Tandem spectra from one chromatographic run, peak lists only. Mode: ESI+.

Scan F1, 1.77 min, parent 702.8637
90.9772 (I=8)
158.9642 (I=15)
226.9516 (I=100)
294.9391 (I=5)
362.9265 (I=18)
430.9143 (I=6)

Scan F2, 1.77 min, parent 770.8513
90.9772 (I=9)
158.9642 (I=15)
226.9516 (I=100)
294.9385 (I=5)
362.9264 (I=24)
430.9142 (I=12)

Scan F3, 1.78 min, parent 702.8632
90.9772 (I=7)
97.9972 (I=1)
158.9643 (I=15)
226.9517 (I=100)
294.9391 (I=7)
360.1550 (I=2)
362.9268 (I=21)
430.9146 (I=4)

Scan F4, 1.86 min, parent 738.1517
233.9824 (I=14)
251.9924 (I=13)
275.9930 (I=100)
294.0014 (I=13)
303.9872 (I=44)
306.0043 (I=14)
321.9984 (I=14)
334.6665 (I=11)
366.0262 (I=15)
396.0352 (I=38)

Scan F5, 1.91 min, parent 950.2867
175.0754 (I=8)
210.1126 (I=12)
309.1122 (I=10)
330.1335 (I=11)
336.1231 (I=14)
337.1070 (I=17)
354.1337 (I=20)
355.1177 (I=9)
372.1442 (I=100)
950.2866 (I=14)

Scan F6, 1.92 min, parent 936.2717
163.0391 (I=12)
179.0706 (I=14)
196.0970 (I=11)
316.1181 (I=21)
340.1182 (I=11)
341.1024 (I=12)
358.1286 (I=100)
476.1350 (I=18)
766.2125 (I=11)
936.2714 (I=26)

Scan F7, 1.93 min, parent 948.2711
336.1240 (I=6)
354.1336 (I=6)
370.1284 (I=18)
372.1442 (I=40)
508.1623 (I=5)
658.1915 (I=16)
660.2082 (I=10)
778.2092 (I=11)
796.2226 (I=9)
948.2708 (I=100)

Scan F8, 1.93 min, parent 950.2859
175.0757 (I=8)
210.1127 (I=9)
309.1115 (I=7)
330.1344 (I=10)
336.1231 (I=14)
337.1071 (I=15)
354.1334 (I=18)
355.1190 (I=9)
372.1444 (I=100)
950.2830 (I=15)

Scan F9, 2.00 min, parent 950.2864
210.1123 (I=9)
336.1225 (I=7)
337.1061 (I=10)
354.1345 (I=14)
355.1190 (I=7)
372.1442 (I=100)
374.1588 (I=8)
490.1501 (I=7)
660.2079 (I=10)
950.2911 (I=10)

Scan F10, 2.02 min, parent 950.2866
210.1122 (I=7)
309.1118 (I=9)
336.1241 (I=11)
337.1064 (I=12)
354.1346 (I=15)
355.1195 (I=7)
372.1443 (I=100)
490.1513 (I=7)
660.2097 (I=10)
950.2750 (I=12)

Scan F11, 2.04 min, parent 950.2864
163.0388 (I=7)
336.1222 (I=10)
337.1075 (I=10)
354.1330 (I=11)
355.1183 (I=11)
372.1446 (I=100)
374.1592 (I=7)
490.1473 (I=8)
660.2072 (I=9)
950.2875 (I=14)

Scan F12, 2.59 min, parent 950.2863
210.1120 (I=8)
309.1129 (I=9)
334.6776 (I=6)
336.1228 (I=13)
354.1331 (I=11)
372.1447 (I=100)
449.5508 (I=6)
746.2676 (I=10)
942.0475 (I=7)
950.2939 (I=9)

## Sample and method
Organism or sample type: Pinus banksiana
Instrument: Orbitrap Fusion
Material: flower
Setting: botanical garden, adult live plants
Data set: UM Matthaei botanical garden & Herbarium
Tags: Plant peptides
Repository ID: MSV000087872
